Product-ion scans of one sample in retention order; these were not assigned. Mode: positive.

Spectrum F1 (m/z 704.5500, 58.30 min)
# major [over 30%]
340.2917, 341.2947, 339.2884, 314.2762, 184.0729
# moderate [5 to 30%]
313.2726, 315.2790, 365.2646, 366.2653, 364.2602

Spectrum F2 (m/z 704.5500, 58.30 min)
# major [over 30%]
365.2884, 364.2986, 366.2947, 391.3133, 686.6411
# moderate [5 to 30%]
340.3172, 390.3387, 392.2946, 685.6966, 339.2915

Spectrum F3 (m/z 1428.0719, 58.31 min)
# major [over 30%]
726.6533, 702.6428, 364.3080
# moderate [5 to 30%]
924.9637, 585.7157, 561.7516, 948.8611, 363.3459, 725.7944, 390.3766

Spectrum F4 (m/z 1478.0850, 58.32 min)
# major [over 30%]
752.6705, 726.6300, 974.9373, 390.3133
# moderate [5 to 30%]
364.3120, 363.2902, 611.7499, 585.7037, 775.8008
# minor [up to 5%]
486.4096

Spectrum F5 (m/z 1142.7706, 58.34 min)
# major [over 30%]
1125.0798, 656.8115, 981.0242, 498.4533, 655.7872, 654.7888, 817.7864
# moderate [5 to 30%]
820.0601, 1134.3412, 1113.4816

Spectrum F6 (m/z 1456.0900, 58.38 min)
# major [over 30%]
753.7190, 754.6764, 752.6678, 390.3063, 703.6790
# moderate [5 to 30%]
702.7858, 364.3092, 391.3151, 704.6680, 977.0232

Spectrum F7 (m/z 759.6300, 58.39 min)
# major [over 30%]
184.1255, 618.6676
# moderate [5 to 30%]
741.7303

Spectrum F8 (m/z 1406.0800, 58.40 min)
# major [over 30%]
703.6539, 702.7089, 704.6411, 364.3000
# moderate [5 to 30%]
926.9779, 365.2981, 562.6571, 925.9626, 339.3966, 563.6577

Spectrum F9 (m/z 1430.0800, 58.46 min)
# major [over 30%]
728.6472, 702.6206, 950.9640, 390.3004, 727.7014
# moderate [5 to 30%]
364.2700, 726.5760, 339.3495, 703.6365, 587.6151

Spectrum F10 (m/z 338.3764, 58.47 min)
# major [over 30%]
265.2731, 247.2878
# moderate [5 to 30%]
149.1688, 321.3809, 151.1863, 303.3337, 165.1726, 320.2799

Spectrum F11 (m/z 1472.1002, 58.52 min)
# major [over 30%]
629.6350, 770.6688
# moderate [5 to 30%]
702.6117, 992.9022, 364.3306
# minor [up to 5%]
769.3848

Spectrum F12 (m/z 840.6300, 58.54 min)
# major [over 30%]
183.9756, 655.6428
# moderate [5 to 30%]
184.9730, 781.7712, 186.0069
# minor [up to 5%]
780.8326, 793.5900

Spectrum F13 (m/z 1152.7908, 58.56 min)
# major [over 30%]
666.8329, 828.8988
# moderate [5 to 30%]
990.8573, 1134.8221, 498.5049, 921.0320, 421.5092, 582.4105, 814.3969, 896.9417

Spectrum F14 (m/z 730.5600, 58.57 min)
# major [over 30%]
340.2917, 339.2883, 341.2944
# moderate [5 to 30%]
391.2787, 184.0727, 392.2814, 390.2754
# minor [up to 5%]
293.3018

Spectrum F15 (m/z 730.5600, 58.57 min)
# major [over 30%]
391.2957, 390.2963, 392.3076
# moderate [5 to 30%]
712.6298, 340.2996, 711.6517, 339.3143, 341.3168

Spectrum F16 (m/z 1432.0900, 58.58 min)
# major [over 30%]
729.6671, 728.6594, 703.6849, 730.6628, 390.2962, 702.7331, 952.9454, 951.9004, 704.6931
# moderate [5 to 30%]
391.3632

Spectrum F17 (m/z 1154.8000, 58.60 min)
# major [over 30%]
992.9464, 668.8730, 830.9406, 666.7094, 1137.0548, 500.5882, 1078.6550
# moderate [5 to 30%]
813.0946, 499.4024, 1033.9044

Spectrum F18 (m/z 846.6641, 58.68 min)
# major [over 30%]
661.7395, 788.7177
# moderate [5 to 30%]
660.8421, 828.5919, 705.6602, 659.7650, 787.6647, 184.1772, 662.5467
# minor [up to 5%]
564.4473

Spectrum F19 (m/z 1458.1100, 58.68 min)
# major [over 30%]
729.7356, 728.7029, 730.7050, 390.3438
# moderate [5 to 30%]
977.9611, 978.9812, 391.3558, 588.6929, 339.3904, 587.6764

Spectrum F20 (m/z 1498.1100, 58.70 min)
# major [over 30%]
629.6733, 770.6741
# moderate [5 to 30%]
728.6678, 796.6698, 655.6484, 1019.0654, 390.3672, 770.0144

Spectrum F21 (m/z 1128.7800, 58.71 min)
# major [over 30%]
1111.1525, 498.4135, 641.8624, 966.9668, 868.7639
# moderate [5 to 30%]
640.6838, 803.8158, 1110.2758, 499.5150, 951.1792

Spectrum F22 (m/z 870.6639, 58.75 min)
# major [over 30%]
685.7134, 812.7314
# moderate [5 to 30%]
852.7664, 810.6440, 853.8055, 811.6865, 307.1149, 683.8251
# minor [up to 5%]
490.6508

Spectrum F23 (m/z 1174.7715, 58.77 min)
# major [over 30%]
1012.9042
# moderate [5 to 30%]
1013.8931

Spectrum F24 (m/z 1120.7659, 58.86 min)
# major [over 30%]
1103.0990
# moderate [5 to 30%]
633.3948, 957.7310, 1045.1071, 810.8650, 1104.7611, 1102.0356, 1062.8234, 522.3194, 823.8025

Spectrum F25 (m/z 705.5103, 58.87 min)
# major [over 30%]
565.6738, 564.7087
# moderate [5 to 30%]
184.0813, 365.3533, 366.3454, 563.6907, 367.3883, 687.7144, 688.7833, 364.3074

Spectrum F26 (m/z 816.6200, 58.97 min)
# major [over 30%]
631.6711, 184.0749
# moderate [5 to 30%]
185.0347

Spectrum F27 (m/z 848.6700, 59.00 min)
# major [over 30%]
184.0082, 789.6653
# moderate [5 to 30%]
788.6276, 830.8395, 663.8058, 790.7365, 665.6766, 185.0178, 707.7955, 831.8644

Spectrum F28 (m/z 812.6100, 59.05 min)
# major [over 30%]
184.0098, 753.6167, 752.6438
# moderate [5 to 30%]
629.6104, 628.6219, 627.6285, 725.6053, 794.8395
# minor [up to 5%]
207.9261, 605.6458

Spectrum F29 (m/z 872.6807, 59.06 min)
# major [over 30%]
687.7198
# moderate [5 to 30%]
812.7271, 814.7397, 854.8000, 813.7377, 855.7999, 588.3461
# minor [up to 5%]
184.1450

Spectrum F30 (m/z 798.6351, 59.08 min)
# major [over 30%]
657.7047, 184.0855
# moderate [5 to 30%]
656.7379, 655.7778

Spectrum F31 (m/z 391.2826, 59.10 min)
# major [over 30%]
293.3022, 391.2782
# moderate [5 to 30%]
292.2990

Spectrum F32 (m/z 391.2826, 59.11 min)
# major [over 30%]
292.3295, 149.0364, 279.1872, 293.3163, 113.1074
# moderate [5 to 30%]
167.0147, 261.1611, 71.0972, 373.3347

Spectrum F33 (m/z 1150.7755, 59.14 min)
# major [over 30%]
664.7184, 827.0896, 988.9530, 628.7900
# moderate [5 to 30%]
1132.8480, 970.7529, 570.4877, 647.6968, 693.5396

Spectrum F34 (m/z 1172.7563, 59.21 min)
# major [over 30%]
1010.9275
# moderate [5 to 30%]
1011.8928

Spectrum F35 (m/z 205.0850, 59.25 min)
# major [over 30%]
149.0831, 163.0200, 163.9917
# moderate [5 to 30%]
145.0684, 187.8340, 187.1361, 135.1322, 104.1309, 148.1738, 74.0257

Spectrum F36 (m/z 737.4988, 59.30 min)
# major [over 30%]
292.2990, 293.3023
# moderate [5 to 30%]
184.0728, 368.3512

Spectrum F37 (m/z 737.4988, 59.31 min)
# major [over 30%]
292.2936, 293.3303
# moderate [5 to 30%]
184.0633, 702.7166, 719.6445, 702.0660, 718.6437, 720.5990, 677.3105
# minor [up to 5%]
185.0717

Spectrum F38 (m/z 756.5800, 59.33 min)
# major [over 30%]
391.3303, 390.3522, 392.3049, 738.6870, 366.3570
# moderate [5 to 30%]
367.3319, 365.3535
# minor [up to 5%]
615.6452

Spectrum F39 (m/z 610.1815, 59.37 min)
# major [over 30%]
355.0690, 285.0089
# moderate [5 to 30%]
221.0839, 299.0610, 239.0945, 149.0445, 281.0505, 415.0355, 400.9837, 418.9941

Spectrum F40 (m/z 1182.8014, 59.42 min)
# major [over 30%]
696.8380, 1020.9641, 1164.9661, 858.8508, 1107.0100, 1166.2166
# moderate [5 to 30%]
1139.8748, 840.8071, 1147.0309, 952.2299

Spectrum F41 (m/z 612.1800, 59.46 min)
# major [over 30%]
357.0664, 355.0690, 356.0695, 285.0087, 221.0838
# moderate [5 to 30%]
149.0444, 287.0058, 239.0943, 299.0607, 301.0576

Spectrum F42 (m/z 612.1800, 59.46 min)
# major [over 30%]
357.1574, 355.1695, 356.1629
# moderate [5 to 30%]
579.2189, 373.1930
# minor [up to 5%]
281.0992, 221.1123, 595.2254

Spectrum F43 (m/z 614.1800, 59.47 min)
# major [over 30%]
357.0666, 359.0646, 358.0667, 287.0060
# moderate [5 to 30%]
356.0694, 301.0583, 223.0803, 149.0445, 355.0692, 221.0840

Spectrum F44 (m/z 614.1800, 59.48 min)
# major [over 30%]
357.1342, 359.1165, 358.1222, 356.1346
# moderate [5 to 30%]
355.1548, 581.2296, 373.1603, 597.2881
# minor [up to 5%]
223.1335, 283.0623

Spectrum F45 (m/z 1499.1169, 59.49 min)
# major [over 30%]
605.6575, 754.7141, 746.7111
# moderate [5 to 30%]
390.3188, 994.9885, 630.6781, 771.6838, 629.7015, 631.6824, 606.5675

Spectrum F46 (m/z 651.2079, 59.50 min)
# major [over 30%]
632.6953, 633.7589, 595.7098
# moderate [5 to 30%]
591.5628, 634.6311, 593.3653, 594.3418, 577.5650, 592.2803, 615.7164

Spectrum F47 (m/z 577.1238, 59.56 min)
# major [over 30%]
355.0823, 558.6950, 264.2594, 221.0824, 415.0716, 559.6636, 281.0456, 489.0959
# moderate [5 to 30%]
265.2551, 546.7635

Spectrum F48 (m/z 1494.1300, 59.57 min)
# major [over 30%]
606.6530, 605.6338, 747.6639, 607.6273, 746.6365, 748.6578

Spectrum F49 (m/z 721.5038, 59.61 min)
# major [over 30%]
184.0728, 551.3244
# moderate [5 to 30%]
607.3867, 280.2994, 495.2606, 611.1771, 185.0768, 533.9770, 621.0790, 222.0336

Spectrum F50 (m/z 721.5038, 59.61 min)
# major [over 30%]
663.5469, 184.1326
# moderate [5 to 30%]
705.6637, 581.7396, 607.6418, 580.7228, 664.6147, 185.1366

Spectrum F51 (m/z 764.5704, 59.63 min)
# major [over 30%]
584.6478, 665.5586, 264.2413
# moderate [5 to 30%]
664.6299, 184.0352, 602.6526, 663.5543, 586.6774, 623.6680, 185.0643

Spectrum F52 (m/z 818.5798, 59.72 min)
# major [over 30%]
663.5254, 633.6605
# moderate [5 to 30%]
759.7250, 775.5950, 677.7115, 607.5314

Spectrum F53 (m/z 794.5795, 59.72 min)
# major [over 30%]
164.0076, 653.5447, 631.5630, 120.9658, 184.0725
# moderate [5 to 30%]
751.5230, 607.3817, 605.5182
# minor [up to 5%]
128.9594, 703.9709

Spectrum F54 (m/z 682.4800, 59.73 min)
# major [over 30%]
665.6669, 664.6937
# moderate [5 to 30%]
626.5730, 584.4068, 549.4352, 622.4480, 625.5271, 483.1430, 524.5280, 636.7809

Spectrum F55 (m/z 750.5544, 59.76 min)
# major [over 30%]
663.5964, 707.6603, 609.6775, 607.7013
# moderate [5 to 30%]
608.8192, 390.4044, 732.7753, 652.5007, 606.6475, 664.4111

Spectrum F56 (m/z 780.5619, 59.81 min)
# major [over 30%]
390.3219, 391.4148
# moderate [5 to 30%]
639.5928, 762.5496, 663.6193, 721.6115, 745.7150, 416.4248, 419.4203, 392.3610

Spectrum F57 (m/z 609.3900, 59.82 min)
# major [over 30%]
497.2708, 553.3334, 496.2681
# moderate [5 to 30%]
441.2094, 552.3317, 609.3965, 495.2528, 440.2067

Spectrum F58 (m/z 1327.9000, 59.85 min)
# major [over 30%]
664.6566, 665.6467, 663.5671
# moderate [5 to 30%]
495.3934, 551.4226, 496.3981, 552.5026, 608.5449, 607.4807, 609.5498

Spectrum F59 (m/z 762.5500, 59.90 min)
# major [over 30%]
100.1120, 184.0730
# moderate [5 to 30%]
607.3896, 663.4525, 551.3276, 185.0767

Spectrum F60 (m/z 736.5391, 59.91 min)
# major [over 30%]
266.2834, 495.2630, 184.0728, 292.2987
# moderate [5 to 30%]
551.3213, 439.2061, 185.0765, 496.2584, 552.3189, 125.0002

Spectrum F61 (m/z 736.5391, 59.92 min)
# major [over 30%]
663.5399, 664.5389
# moderate [5 to 30%]
266.3127, 184.1289, 612.6891, 292.3135

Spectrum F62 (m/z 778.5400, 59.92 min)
# major [over 30%]
390.2958, 734.6366, 735.6879, 663.6490, 418.4203, 392.3581
# moderate [5 to 30%]
389.2880, 637.6761, 743.6948, 760.7684

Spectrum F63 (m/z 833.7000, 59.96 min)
# major [over 30%]
184.0834
# moderate [5 to 30%]
185.0848, 815.8263, 186.0805, 774.7826

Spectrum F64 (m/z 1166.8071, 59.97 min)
# major [over 30%]
680.9307, 1091.1012, 928.9543, 604.7548, 1148.8506, 681.8723
# moderate [5 to 30%]
930.6823, 662.9406, 762.5054, 1077.4476

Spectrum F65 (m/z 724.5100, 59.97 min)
# major [over 30%]
681.5963, 665.5735
# moderate [5 to 30%]
664.5620, 364.2501, 706.6975, 663.4915, 707.6339, 390.2884, 468.4976, 386.3147

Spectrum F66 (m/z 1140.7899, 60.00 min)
# major [over 30%]
978.8508, 654.6097, 1059.8936, 1122.9561
# moderate [5 to 30%]
499.5237, 816.8278, 311.3085, 1097.2439, 538.5878, 954.9950

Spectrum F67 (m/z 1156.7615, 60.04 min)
# major [over 30%]
994.9125
# moderate [5 to 30%]
995.8861

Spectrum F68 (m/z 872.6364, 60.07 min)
# major [over 30%]
210.1150, 687.7356
# moderate [5 to 30%]
309.2941, 687.0083, 210.9119, 812.6036, 854.9933
# minor [up to 5%]
813.7561

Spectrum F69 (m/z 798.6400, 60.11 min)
# major [over 30%]
657.7203, 184.0547

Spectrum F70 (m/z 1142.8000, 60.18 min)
# major [over 30%]
656.7513, 981.0264, 638.7863
# moderate [5 to 30%]
1125.0167, 630.7900, 715.5222, 1082.8528, 1126.1808, 858.3481, 462.4061

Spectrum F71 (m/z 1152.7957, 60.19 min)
# major [over 30%]
810.8557, 666.9022, 1135.0492, 694.5603, 830.6704, 790.8042, 792.8147, 1068.1718, 814.7329
# moderate [5 to 30%]
942.8213

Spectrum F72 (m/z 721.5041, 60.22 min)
# major [over 30%]
184.0861, 580.7216
# moderate [5 to 30%]
703.8168, 579.7402, 702.8339, 704.8057, 185.0260, 664.0330
# minor [up to 5%]
574.8083, 657.9208

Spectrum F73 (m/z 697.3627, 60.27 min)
# major [over 30%]
323.3432, 680.2992
# moderate [5 to 30%]
340.0940, 305.3610

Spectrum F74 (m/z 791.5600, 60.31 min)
# major [over 30%]
184.0729, 185.0765
# moderate [5 to 30%]
186.0773, 264.2682
# minor [up to 5%]
128.1067

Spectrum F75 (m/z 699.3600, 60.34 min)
# major [over 30%]
682.2957, 323.3878, 325.3695
# moderate [5 to 30%]
342.0328, 341.0818, 681.0105, 340.1515

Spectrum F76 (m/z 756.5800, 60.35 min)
# major [over 30%]
365.3009, 364.3403, 366.2970, 392.3708, 393.3674, 738.6812
# moderate [5 to 30%]
391.3763, 615.6778, 394.3467

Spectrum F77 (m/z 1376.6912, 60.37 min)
# major [over 30%]
1010.9175, 1171.8860, 1172.9904
# moderate [5 to 30%]
1318.7174, 1359.2532, 792.6144, 1164.9741, 816.4421, 986.8323, 1009.9718

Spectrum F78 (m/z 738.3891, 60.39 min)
# major [over 30%]
266.2838, 267.2870
# moderate [5 to 30%]
294.3151, 295.3181, 268.2902, 164.0081, 551.3270, 120.9660, 264.2679, 695.4968

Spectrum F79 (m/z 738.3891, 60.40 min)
# major [over 30%]
663.5402, 695.6316, 266.3112, 267.2774
# moderate [5 to 30%]
295.3479, 720.7361, 694.5333, 268.3375, 482.5497, 721.6268

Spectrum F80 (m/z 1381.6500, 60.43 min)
# major [over 30%]
1015.7427, 1269.7561, 1014.7443
# moderate [5 to 30%]
1298.5061, 1177.8129, 635.5364, 603.0638, 764.0167, 265.8548, 242.7978

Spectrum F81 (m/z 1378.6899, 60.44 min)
# major [over 30%]
1014.8916, 1177.0587
# moderate [5 to 30%]
1360.4938, 1361.3668, 1176.1526, 1240.1688, 1318.0337
# minor [up to 5%]
1199.3563, 632.8102

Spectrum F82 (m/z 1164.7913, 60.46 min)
# major [over 30%]
1002.9922, 1147.0052, 1001.9781
# moderate [5 to 30%]
678.8156, 840.7548, 824.6807, 1004.1095, 962.9664, 707.7128, 511.3835

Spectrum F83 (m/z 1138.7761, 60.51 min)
# major [over 30%]
801.9229, 1065.1565, 1121.0692, 634.7727, 1129.9115, 652.7852, 814.7300, 822.7444, 1095.1798, 977.2336

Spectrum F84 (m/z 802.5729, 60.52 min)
# major [over 30%]
759.6750
# moderate [5 to 30%]
661.6918, 184.0908, 679.7170, 412.3250

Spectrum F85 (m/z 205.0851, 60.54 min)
# major [over 30%]
149.0238, 187.2384, 164.0370
# moderate [5 to 30%]
163.1012, 88.1192, 145.0414, 104.1223, 121.1017, 188.1322, 107.1237

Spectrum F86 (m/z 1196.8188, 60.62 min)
# major [over 30%]
1034.9424, 1179.0839, 710.8607, 1137.2708, 855.1812, 692.9791, 1121.0126, 634.8269
# moderate [5 to 30%]
872.9742, 912.8060

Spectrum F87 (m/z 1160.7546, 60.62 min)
# major [over 30%]
1160.7626
# moderate [5 to 30%]
998.7095
# minor [up to 5%]
999.7129

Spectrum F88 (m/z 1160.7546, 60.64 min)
# major [over 30%]
998.8895
# moderate [5 to 30%]
999.8662

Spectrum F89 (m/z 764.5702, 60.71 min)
# major [over 30%]
721.6456
# moderate [5 to 30%]
579.5970, 665.6562, 184.0509, 623.5807, 746.7969, 293.3224, 641.7756, 639.8531, 663.6414

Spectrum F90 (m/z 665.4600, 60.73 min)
# major [over 30%]
497.2700, 496.2675, 440.2050
# moderate [5 to 30%]
441.2083, 553.3323, 495.2642, 552.3299, 352.3924, 439.2008
# minor [up to 5%]
384.1426

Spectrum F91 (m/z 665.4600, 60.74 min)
# major [over 30%]
609.4872, 608.6063
# moderate [5 to 30%]
553.4438, 552.4696
# minor [up to 5%]
610.2216

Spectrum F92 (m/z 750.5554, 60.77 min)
# major [over 30%]
184.0728
# moderate [5 to 30%]
185.0764, 164.0079, 707.4954, 186.0773, 120.9659, 609.5171

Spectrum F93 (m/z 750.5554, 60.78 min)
# major [over 30%]
707.5292, 184.0698
# moderate [5 to 30%]
390.2573, 663.5624, 609.6360, 185.0005, 732.8064, 412.3174
# minor [up to 5%]
626.7337, 627.6812

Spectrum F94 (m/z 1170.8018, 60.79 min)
# major [over 30%]
1009.0415, 846.9034, 684.8407
# moderate [5 to 30%]
1153.0881, 1114.9298, 683.7385, 1152.2235, 844.6660, 836.8336, 1007.8951

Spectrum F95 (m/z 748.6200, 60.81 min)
# major [over 30%]
184.0380, 607.6377
# moderate [5 to 30%]
606.6516, 705.5913
# minor [up to 5%]
605.6478, 184.8102

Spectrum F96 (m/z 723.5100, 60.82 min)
# major [over 30%]
664.5798, 705.6885, 599.6479, 371.1227, 706.6482, 663.4023, 625.7216, 373.0500
# moderate [5 to 30%]
704.8766, 680.6274

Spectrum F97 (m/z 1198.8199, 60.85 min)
# major [over 30%]
1036.8870, 1181.0322, 851.0569, 1037.8467
# moderate [5 to 30%]
1190.2179, 1035.9391, 1138.9694, 874.9011, 1013.0193, 712.6992

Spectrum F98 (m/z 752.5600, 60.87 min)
# major [over 30%]
390.2966, 572.6659
# moderate [5 to 30%]
709.6298, 363.3141, 734.6864, 392.3148, 264.2488, 364.2923, 590.7139
# minor [up to 5%]
389.3527

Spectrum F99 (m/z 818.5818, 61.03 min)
# major [over 30%]
156.1377, 184.0727
# moderate [5 to 30%]
185.0763, 677.5405, 186.0766, 164.0080, 759.5270
# minor [up to 5%]
633.5771, 179.9820, 146.9813

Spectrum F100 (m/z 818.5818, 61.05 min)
# major [over 30%]
633.6897
# moderate [5 to 30%]
663.5737, 775.6281, 759.7655, 632.6887, 800.8143, 677.6630
# minor [up to 5%]
631.6959, 695.7590

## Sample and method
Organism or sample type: Homo sapiens
MS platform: LTQ Orbitrap Velos
Preparation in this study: MPLEx chloroform/methanol extraction; lipid (organic) phase analysed by LC-MS/MS on LTQ Orbitrap Velos, positive mode, HSS T3 column.
Method: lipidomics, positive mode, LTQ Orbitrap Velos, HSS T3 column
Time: 12 h
Treatment: mock infection
Extract: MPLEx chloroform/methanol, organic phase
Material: primary human airway epithelial cells
Title: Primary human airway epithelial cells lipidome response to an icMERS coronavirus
